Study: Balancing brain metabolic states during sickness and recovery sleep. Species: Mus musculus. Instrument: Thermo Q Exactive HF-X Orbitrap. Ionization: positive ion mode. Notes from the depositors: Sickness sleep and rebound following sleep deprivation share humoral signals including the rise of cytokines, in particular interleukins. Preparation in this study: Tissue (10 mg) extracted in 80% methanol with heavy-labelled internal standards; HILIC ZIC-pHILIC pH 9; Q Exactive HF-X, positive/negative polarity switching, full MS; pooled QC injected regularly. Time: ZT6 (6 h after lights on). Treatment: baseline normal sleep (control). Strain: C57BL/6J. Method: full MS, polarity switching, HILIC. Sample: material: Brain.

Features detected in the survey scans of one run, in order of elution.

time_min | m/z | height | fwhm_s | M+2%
14.46 | 132.1019 | 2.5e6 | 24 | -
14.46 | 98.9841 | 1.4e6 | 10 | -
14.46 | 352.9515 | 2.3e5 | 48 | -
14.46 | 551.8696 | 1.4e5 | 79 | -
14.46 | 566.8543 | 1.2e5 | 25 | -
14.48 | 135.1015 | 2.6e6 | 6 | -
14.48 | 176.9901 | 7.8e5 | 22 | -
14.48 | 352.9870 | 3.3e5 | 6 | -
14.48 | 194.0190 | 2.9e5 | 7 | -
14.48 | 377.9472 | 2.1e5 | 98 | -
14.50 | 122.0811 | 3.0e6 | 7 | -
14.50 | 176.9536 | 5.0e5 | 7 | -
14.50 | 193.9927 | 3.0e5 | 16 | -
14.54 | 176.9669 | 7.5e5 | 15 | -
14.54 | 352.8798 | 3.1e5 | 13 | -
14.55 | 135.1015 | 2.9e6 | 6 | -
14.55 | 352.9477 | 4.9e5 | 75 | -
14.55 | 356.2791 | 1.5e5 | 223 | -
14.57 | 132.1019 | 2.5e6 | 11 | -
14.57 | 195.1227 | 2.8e5 | 52 | -
14.57 | 219.0009 | 2.2e5 | 44 | -
14.59 | 95.9966 | 1.9e5 | 30 | -
14.59 | 175.1078 | 1.3e5 | 31 | -
14.61 | 98.9841 | 1.5e6 | 4 | -
14.61 | 130.9665 | 1.1e5 | 19 | -
14.63 | 728.8216 | 2.5e5 | 26 | -
14.65 | 212.0997 | 4.8e5 | 12 | -
14.65 | 176.9650 | 3.9e5 | 7 | -
14.65 | 584.8184 | 2.8e5 | 7 | -
14.65 | 408.8546 | 1.9e5 | 7 | -
14.65 | 163.0390 | 1.3e5 | 67 | -
14.67 | 176.9835 | 1.7e5 | 16 | -
14.69 | 176.9895 | 7.4e5 | 4 | -
14.70 | 171.1128 | 2.7e6 | 117 | -
14.70 | 199.9871 | 2.1e6 | 89 | -
14.70 | 176.0919 | 1.3e5 | 53 | -
14.72 | 135.1015 | 3.1e6 | 12 | -
14.72 | 176.9905 | 7.0e5 | 12 | -
14.76 | 352.8812 | 3.0e5 | 8 | -
14.76 | 352.9912 | 2.6e5 | 7 | -
14.78 | 212.0895 | 4.7e5 | 39 | -
14.78 | 352.9517 | 2.0e5 | 17 | -
14.78 | 194.0047 | 1.7e5 | 17 | -
14.82 | 176.9896 | 7.6e5 | 6 | -
14.82 | 216.1675 | 1.2e5 | 61 | -
14.84 | 180.0866 | 1.4e5 | 48 | -
14.84 | 612.1809 | 1.2e5 | 55 | -
14.85 | 132.1019 | 2.5e6 | 17 | -
14.85 | 176.9666 | 8.8e5 | 24 | -
14.85 | 147.0804 | 1.2e5 | 43 | -
14.87 | 176.9520 | 7.6e5 | 15 | -
14.87 | 212.0894 | 5.0e5 | 45 | -
14.87 | 212.0700 | 3.6e5 | 20 | -
14.87 | 352.8824 | 3.0e5 | 6 | -
14.87 | 193.9760 | 2.9e5 | 27 | -
14.87 | 212.1029 | 1.8e5 | 10 | -
14.87 | 176.9563 | 1.4e5 | 60 | -
14.89 | 135.1014 | 2.4e6 | 6 | -
14.89 | 352.9223 | 5.8e5 | 33 | -
14.89 | 390.8905 | 2.0e5 | 83 | -
14.91 | 220.1819 | 4.1e5 | 33 | -
14.91 | 257.1494 | 1.1e5 | 109 | -
14.91 | 156.1018 | 1.1e5 | 17 | -
14.93 | 236.9377 | 3.0e5 | 179 | -
14.97 | 124.0869 | 1.6e6 | 8 | -
14.97 | 176.9528 | 7.3e5 | 5 | -
14.97 | 176.9910 | 7.0e5 | 12 | -
14.99 | 135.1015 | 3.2e6 | 26 | -
14.99 | 122.0811 | 2.9e6 | 7 | -
14.99 | 86.0600 | 1.2e6 | 100 | -
14.99 | 234.1851 | 1.2e5 | 45 | -
14.99 | 114.0549 | 1.1e5 | 148 | -
15.00 | 611.1839 | 1.5e5 | 15 | -
15.02 | 176.9512 | 6.3e5 | 4 | -
15.02 | 194.0191 | 2.7e5 | 52 | -
15.02 | 352.8785 | 2.5e5 | 16 | -
15.02 | 141.1274 | 1.3e5 | 45 | -
15.04 | 176.9671 | 7.7e5 | 28 | -
15.04 | 352.9228 | 5.5e5 | 57 | -
15.04 | 193.9935 | 3.0e5 | 20 | -
15.04 | 280.0343 | 1.2e5 | 51 | -
15.06 | 193.9928 | 3.4e5 | 52 | -
15.06 | 167.1431 | 1.6e5 | 21 | -
15.06 | 160.0968 | 1.5e5 | 21 | -
15.08 | 124.0869 | 1.4e6 | 7 | -
15.10 | 176.9525 | 7.8e5 | 11 | -
15.12 | 352.9520 | 1.7e5 | 15 | -
15.12 | 109.0760 | 1.4e5 | 25 | -
15.14 | 411.9174 | 4.3e5 | 206 | -
15.14 | 585.8161 | 1.2e5 | 32 | -
15.15 | 904.7698 | 7.5e5 | 111 | -
15.15 | 393.9070 | 1.7e5 | 116 | -
15.15 | 95.9965 | 1.6e5 | 8 | -
15.17 | 352.9476 | 4.6e5 | 43 | -
15.17 | 215.0942 | 1.9e5 | 130 | -
15.19 | 132.1019 | 2.5e6 | 11 | -
15.19 | 176.9757 | 7.8e5 | 38 | -
15.19 | 212.1010 | 4.8e5 | 68 | -
15.19 | 596.8512 | 1.3e5 | 114 | -
15.21 | 122.0811 | 2.8e6 | 17 | -
15.21 | 219.9940 | 1.8e5 | 198 | -
15.21 | 212.1028 | 1.5e5 | 16 | -
15.23 | 176.9896 | 7.7e5 | 6 | -
15.23 | 137.0248 | 1.5e5 | 9 | -
15.23 | 416.8727 | 1.2e5 | 60 | -
15.25 | 135.1015 | 2.9e6 | 15 | -
15.27 | 194.0205 | 2.6e5 | 25 | -
15.27 | 213.1848 | 1.4e5 | 61 | -
15.29 | 552.8443 | 2.0e6 | 247 | -
15.30 | 98.9841 | 1.4e6 | 5 | -
15.30 | 352.8808 | 3.0e5 | 25 | -
15.30 | 135.1168 | 1.1e5 | 201 | -
15.30 | 176.9811 | 1.1e5 | 8 | -
15.32 | 122.0811 | 2.6e6 | 5 | -
15.32 | 124.0968 | 2.1e6 | 92 | -
15.32 | 132.1018 | 2.0e6 | 6 | -
15.32 | 352.9864 | 3.1e5 | 18 | -
15.32 | 253.9643 | 2.4e5 | 96 | -
15.32 | 204.1231 | 1.2e5 | 72 | -
15.32 | 183.0805 | 1.2e5 | 23 | -
15.32 | 926.7535 | 1.1e5 | 25 | -
15.32 | 354.9141 | 1.1e5 | 27 | -
15.34 | 152.1281 | 1.7e6 | 70 | -
15.34 | 394.8910 | 8.7e5 | 126 | -
15.34 | 176.9898 | 7.2e5 | 10 | -
15.34 | 95.9965 | 2.1e5 | 15 | -
15.36 | 98.9841 | 1.4e6 | 10 | -
15.38 | 212.0706 | 3.3e5 | 27 | -
15.40 | 176.9512 | 6.4e5 | 10 | -
15.40 | 212.0896 | 4.0e5 | 18 | -
15.40 | 143.0702 | 1.1e5 | 90 | -
15.42 | 352.9145 | 1.3e5 | 16 | -
15.42 | 434.8814 | 1.2e5 | 11 | -
15.44 | 212.1030 | 1.8e5 | 11 | -
15.44 | 194.0048 | 1.5e5 | 14 | -
15.45 | 352.8824 | 3.0e5 | 15 | -
15.45 | 193.9765 | 2.6e5 | 27 | -
15.45 | 352.9521 | 1.9e5 | 26 | -
15.47 | 176.9675 | 7.1e5 | 16 | -
15.47 | 193.9931 | 2.9e5 | 15 | -
15.49 | 281.9942 | 1.1e5 | 14 | -
15.51 | 119.0855 | 3.3e5 | 174 | -
15.53 | 136.0215 | 1.6e6 | 163 | -
15.53 | 124.0869 | 1.3e6 | 50 | -
15.55 | 135.1015 | 3.0e6 | 21 | -
15.55 | 122.0811 | 3.0e6 | 14 | -
15.55 | 95.9966 | 1.9e5 | 10 | -
15.55 | 105.0698 | 1.1e5 | 71 | -
15.55 | 173.1171 | 1.1e5 | 34 | -
15.57 | 171.1128 | 2.5e6 | 25 | -
15.57 | 132.1019 | 2.3e6 | 15 | -
15.57 | 214.9270 | 4.7e5 | 120 | -
15.59 | 176.9735 | 2.6e6 | 6 | -
15.59 | 98.9841 | 1.6e6 | 12 | -
15.59 | 176.9666 | 8.6e5 | 28 | -
15.59 | 212.1047 | 1.4e5 | 12 | -
15.59 | 125.1073 | 1.2e5 | 112 | -
15.60 | 176.9762 | 6.0e5 | 5 | -
15.60 | 271.9747 | 2.2e5 | 106 | -
15.60 | 164.1645 | 1.2e5 | 78 | -
15.62 | 122.0811 | 2.5e6 | 9 | -
15.62 | 176.9900 | 6.9e5 | 23 | -
15.66 | 254.9482 | 4.3e5 | 196 | -
15.66 | 193.9929 | 3.0e5 | 24 | -
15.66 | 176.9799 | 2.6e5 | 15 | -
15.66 | 728.8217 | 2.2e5 | 29 | -
15.66 | 197.1172 | 1.2e5 | 27 | -
15.66 | 352.9597 | 1.1e5 | 15 | -
15.68 | 152.1281 | 1.7e6 | 37 | -
15.70 | 176.9586 | 1.4e5 | 26 | -
15.70 | 176.0919 | 1.3e5 | 27 | -
15.70 | 251.1851 | 1.1e5 | 54 | -
15.72 | 176.9757 | 8.8e5 | 39 | -
15.72 | 352.9912 | 1.9e5 | 17 | -
15.74 | 176.9676 | 6.7e5 | 11 | -
15.74 | 212.0903 | 4.2e5 | 16 | -
15.74 | 212.1032 | 1.7e5 | 18 | -
15.74 | 539.1621 | 1.1e5 | 43 | -
15.77 | 726.8448 | 1.6e6 | 10 | 5
15.77 | 176.9670 | 6.9e5 | 25 | -
15.77 | 902.8088 | 6.2e5 | 11 | -
15.77 | 926.7532 | 2.0e5 | 19 | -
15.77 | 396.8865 | 1.8e5 | 11 | -
15.77 | 558.8664 | 1.4e5 | 7 | -
15.77 | 176.9807 | 1.2e5 | 19 | -
15.79 | 574.8260 | 4.4e5 | 11 | -
15.79 | 750.7884 | 3.3e5 | 8 | -
15.79 | 212.1211 | 2.8e5 | 28 | -
15.79 | 574.8388 | 1.7e5 | 10 | -
15.79 | 412.8726 | 1.2e5 | 8 | -
15.79 | 147.1015 | 1.2e5 | 70 | -
15.79 | 156.9906 | 1.1e5 | 9 | -
15.81 | 135.1015 | 2.9e6 | 26 | -
15.81 | 416.8728 | 2.6e5 | 9 | -
15.81 | 772.7707 | 1.8e5 | 8 | -
15.81 | 398.8748 | 1.7e5 | 12 | -
15.81 | 188.1645 | 1.2e5 | 63 | -
15.83 | 748.8267 | 1.5e6 | 8 | -
15.83 | 924.7908 | 4.7e5 | 8 | -
15.83 | 946.7721 | 4.1e5 | 7 | -
15.83 | 596.8079 | 3.0e5 | 8 | -
15.83 | 438.8547 | 2.6e5 | 9 | -
15.83 | 276.9302 | 2.3e5 | 10 | -
15.83 | 410.0406 | 1.4e5 | 9 | -
15.83 | 794.7534 | 1.2e5 | 6 | -
15.83 | 236.9089 | 1.2e5 | 12 | -
15.85 | 770.8083 | 1.1e6 | 7 | -
15.85 | 239.9796 | 2.9e5 | 30 | -
15.85 | 968.7541 | 2.1e5 | 8 | -
15.85 | 105.0699 | 1.5e5 | 46 | -
15.85 | 298.9121 | 1.4e5 | 9 | -
15.87 | 122.0811 | 2.9e6 | 18 | -
15.87 | 594.8444 | 2.6e6 | 8 | -
15.87 | 261.1207 | 2.0e5 | 24 | -
15.87 | 420.8567 | 1.5e5 | 8 | -
15.89 | 616.8263 | 2.2e6 | 7 | -
15.89 | 638.8083 | 1.9e6 | 8 | -
15.89 | 792.7904 | 1.1e6 | 7 | -
15.89 | 814.7721 | 9.2e5 | 7 | -
15.89 | 836.7540 | 7.5e5 | 7 | -
15.89 | 202.9245 | 4.4e5 | 27 | -
15.89 | 442.8669 | 1.2e5 | 19 | -
15.89 | 518.8396 | 1.1e5 | 7 | -
15.89 | 658.7828 | 1.1e5 | 6 | -
15.90 | 660.7902 | 1.5e6 | 9 | -
15.90 | 858.7361 | 5.9e5 | 7 | -
15.90 | 880.7180 | 5.4e5 | 7 | -
15.90 | 902.7000 | 4.3e5 | 10 | -
15.90 | 283.9433 | 3.6e5 | 23 | -
15.90 | 924.6815 | 1.9e5 | 7 | -
15.90 | 792.7348 | 1.8e5 | 5 | -
15.90 | 891.7085 | 1.6e5 | 5 | -
15.90 | 869.7261 | 1.6e5 | 5 | -
15.90 | 198.9313 | 1.2e5 | 17 | -
15.90 | 320.8941 | 1.1e5 | 6 | -
15.92 | 682.7721 | 1.3e6 | 20 | -
15.92 | 261.9615 | 9.6e5 | 26 | -
15.92 | 803.7265 | 2.4e5 | 10 | -
15.92 | 693.7629 | 1.8e5 | 8 | -
15.92 | 104.1069 | 1.1e5 | 23 | -
15.94 | 568.8086 | 5.8e5 | 18 | -
15.94 | 678.7721 | 2.0e5 | 15 | -
15.94 | 715.7447 | 1.6e5 | 15 | -
15.94 | 762.7542 | 1.5e5 | 14 | -
15.94 | 946.6635 | 1.2e5 | 15 | -
15.94 | 825.7075 | 1.1e5 | 6 | -
15.96 | 484.8264 | 1.7e6 | 19 | -
15.96 | 348.8809 | 6.9e5 | 17 | -
15.96 | 704.7542 | 5.4e5 | 19 | -
15.96 | 630.8090 | 5.2e5 | 18 | -
15.96 | 674.7730 | 3.2e5 | 16 | -
15.96 | 788.7364 | 3.1e5 | 17 | -
15.96 | 748.7177 | 2.9e5 | 15 | -
15.96 | 810.7181 | 2.3e5 | 16 | -
15.96 | 524.8188 | 1.9e5 | 16 | -
15.96 | 689.7627 | 1.5e5 | 15 | -
15.96 | 621.7906 | 1.3e5 | 11 | -
15.96 | 854.6815 | 1.3e5 | 12 | -
15.96 | 632.7815 | 1.3e5 | 11 | -
15.96 | 956.7002 | 1.1e5 | 12 | -
15.98 | 212.9358 | 2.6e5 | 12 | -
15.98 | 802.7186 | 1.8e5 | 10 | -
16.00 | 105.0423 | 7.5e5 | 11 | -
16.00 | 538.8274 | 4.9e5 | 12 | -
16.00 | 644.7917 | 3.9e5 | 11 | -
16.00 | 612.7724 | 3.7e5 | 15 | -
16.00 | 380.9001 | 3.7e5 | 11 | -
16.00 | 622.8098 | 3.5e5 | 10 | -
16.00 | 662.8280 | 2.5e5 | 12 | -
16.00 | 790.7744 | 2.0e5 | 10 | -
16.00 | 673.8190 | 1.9e5 | 9 | -
16.00 | 203.2229 | 1.7e5 | 12 | -
16.00 | 558.8365 | 1.5e5 | 10 | -
16.00 | 632.8469 | 1.5e5 | 8 | -
16.00 | 216.0664 | 1.3e5 | 17 | -
16.00 | 772.7381 | 1.3e5 | 8 | -
16.00 | 728.7736 | 1.3e5 | 10 | -
16.00 | 530.8283 | 1.2e5 | 9 | -
16.00 | 716.8290 | 1.2e5 | 8 | -
16.00 | 419.8454 | 1.2e5 | 7 | -
16.00 | 606.8004 | 1.1e5 | 7 | -
16.00 | 752.7828 | 1.1e5 | 9 | -
16.02 | 234.0770 | 2.1e6 | 20 | -
16.02 | 124.0968 | 2.0e6 | 41 | -
16.02 | 392.8447 | 2.0e6 | 14 | -
16.02 | 486.8386 | 5.7e5 | 10 | -
16.02 | 274.9359 | 5.4e5 | 15 | -
16.02 | 578.8459 | 5.2e5 | 14 | -
16.02 | 552.8101 | 4.8e5 | 8 | -
16.02 | 498.8088 | 4.0e5 | 12 | -
16.02 | 476.8272 | 3.3e5 | 12 | -
16.02 | 106.9716 | 3.2e5 | 12 | -
16.02 | 600.8278 | 3.2e5 | 12 | -
16.02 | 706.7918 | 2.9e5 | 10 | -
16.02 | 718.7368 | 2.6e5 | 14 | -
16.02 | 304.8912 | 2.2e5 | 17 | -
16.02 | 768.7919 | 2.0e5 | 11 | -
16.02 | 472.8279 | 1.7e5 | 9 | -
16.02 | 637.8005 | 1.5e5 | 11 | -
16.02 | 570.8466 | 1.4e5 | 9 | -
16.02 | 705.7731 | 1.4e5 | 8 | -
16.02 | 450.8476 | 1.4e5 | 11 | -
16.02 | 198.9755 | 1.3e5 | 44 | -
16.02 | 508.8465 | 1.3e5 | 9 | -
16.02 | 221.9385 | 1.3e5 | 23 | -
16.02 | 442.9005 | 1.2e5 | 10 | -
16.02 | 648.7912 | 1.2e5 | 10 | -
16.02 | 548.8648 | 1.2e5 | 11 | -
16.04 | 326.8731 | 3.0e6 | 15 | -
16.04 | 340.8817 | 2.2e6 | 10 | -
16.04 | 446.8459 | 9.7e5 | 10 | -
16.04 | 410.8813 | 6.8e5 | 17 | -
16.04 | 318.8998 | 6.6e5 | 11 | -
16.04 | 454.8452 | 4.6e5 | 14 | -
16.04 | 208.9385 | 4.4e5 | 11 | -
16.04 | 758.7548 | 3.5e5 | 12 | -
16.04 | 432.8632 | 3.5e5 | 15 | -
16.04 | 358.9182 | 3.4e5 | 15 | -
16.04 | 546.8010 | 3.1e5 | 15 | -
16.04 | 688.7553 | 3.0e5 | 9 | -
16.04 | 714.7914 | 2.8e5 | 16 | -
16.04 | 842.7374 | 2.7e5 | 10 | -
16.04 | 604.7730 | 2.5e5 | 10 | -
16.04 | 402.8820 | 2.4e5 | 12 | -
16.04 | 852.7746 | 1.9e5 | 8 | -
16.04 | 252.9281 | 1.9e5 | 12 | -
16.04 | 695.8010 | 1.8e5 | 7 | -
16.04 | 626.8093 | 1.5e5 | 9 | -
16.04 | 699.8002 | 1.5e5 | 8 | -
16.04 | 574.8462 | 1.4e5 | 6 | -
16.04 | 222.9393 | 1.4e5 | 23 | -
16.04 | 610.7996 | 1.4e5 | 11 | -
16.04 | 569.8271 | 1.4e5 | 6 | -
16.04 | 710.7368 | 1.3e5 | 10 | -
16.04 | 763.7741 | 1.3e5 | 8 | -
16.04 | 746.8099 | 1.3e5 | 8 | -
16.04 | 549.8188 | 1.3e5 | 7 | -
16.04 | 617.7908 | 1.3e5 | 8 | -
16.04 | 610.8648 | 1.2e5 | 9 | -
16.04 | 212.0328 | 1.1e5 | 7 | -
16.06 | 380.8741 | 1.3e6 | 10 | -
16.06 | 432.8373 | 1.3e6 | 12 | -
16.06 | 506.8084 | 7.8e5 | 17 | -
16.06 | 494.8635 | 6.7e5 | 16 | -
16.06 | 370.8629 | 6.3e5 | 16 | -
16.06 | 560.8093 | 5.8e5 | 11 | -
16.06 | 296.9179 | 5.4e5 | 12 | -
16.06 | 684.8100 | 5.0e5 | 11 | -
16.06 | 696.7550 | 4.6e5 | 12 | -
16.06 | 666.7736 | 4.5e5 | 10 | -
16.06 | 516.8455 | 4.3e5 | 14 | -
16.06 | 736.7731 | 3.9e5 | 15 | -
16.06 | 652.7909 | 3.7e5 | 15 | -
16.06 | 582.7914 | 3.4e5 | 11 | -
16.06 | 538.8016 | 3.4e5 | 14 | -
16.06 | 526.8829 | 3.2e5 | 10 | -
16.06 | 424.8639 | 2.5e5 | 10 | -
16.06 | 820.7557 | 2.4e5 | 14 | -
16.06 | 668.8000 | 1.9e5 | 10 | -
16.06 | 486.8642 | 1.9e5 | 10 | -
16.06 | 716.7636 | 1.8e5 | 8 | -
16.06 | 128.9416 | 1.8e5 | 14 | -
16.06 | 894.6996 | 1.7e5 | 15 | -
16.06 | 464.8825 | 1.7e5 | 9 | -
16.06 | 595.8095 | 1.7e5 | 10 | -
16.06 | 663.7816 | 1.7e5 | 11 | -
16.06 | 904.7369 | 1.5e5 | 10 | -
16.06 | 926.7194 | 1.5e5 | 12 | -
16.06 | 750.7554 | 1.5e5 | 10 | -
16.06 | 872.7190 | 1.5e5 | 16 | -
16.06 | 647.8376 | 1.3e5 | 8 | -
16.06 | 528.7900 | 1.2e5 | 14 | -
16.06 | 679.7914 | 1.1e5 | 9 | -
16.07 | 590.7906 | 6.6e5 | 17 | -
16.07 | 516.8197 | 3.3e5 | 11 | -
16.07 | 282.9093 | 3.2e5 | 18 | -
16.07 | 550.7720 | 2.2e5 | 12 | -
16.07 | 798.7736 | 2.2e5 | 15 | -
16.07 | 780.7366 | 1.8e5 | 11 | -
16.07 | 832.6999 | 1.7e5 | 12 | -
16.07 | 659.7812 | 1.5e5 | 9 | -
16.07 | 236.0728 | 1.2e5 | 11 | -
16.09 | 546.8268 | 1.0e6 | 19 | -
16.09 | 726.7360 | 2.8e5 | 17 | -
16.11 | 850.7369 | 2.7e5 | 18 | -
16.13 | 766.7543 | 4.9e5 | 19 | -
16.13 | 198.9586 | 1.6e5 | 12 | -
16.13 | 792.7356 | 1.4e5 | 8 | -
16.13 | 227.2004 | 1.2e5 | 9 | -
16.15 | 858.7360 | 5.4e5 | 7 | -
16.15 | 290.8839 | 1.5e5 | 11 | -
16.15 | 198.9477 | 1.5e5 | 34 | -
16.15 | 250.8916 | 1.4e5 | 14 | -
16.15 | 781.7444 | 1.2e5 | 6 | -
16.15 | 298.9122 | 1.1e5 | 16 | -
16.17 | 616.8263 | 1.9e6 | 9 | -
16.17 | 836.7540 | 6.4e5 | 8 | -
16.17 | 814.7724 | 6.0e5 | 8 | -
16.17 | 302.8546 | 3.0e5 | 10 | -
16.17 | 184.9200 | 1.8e5 | 12 | -
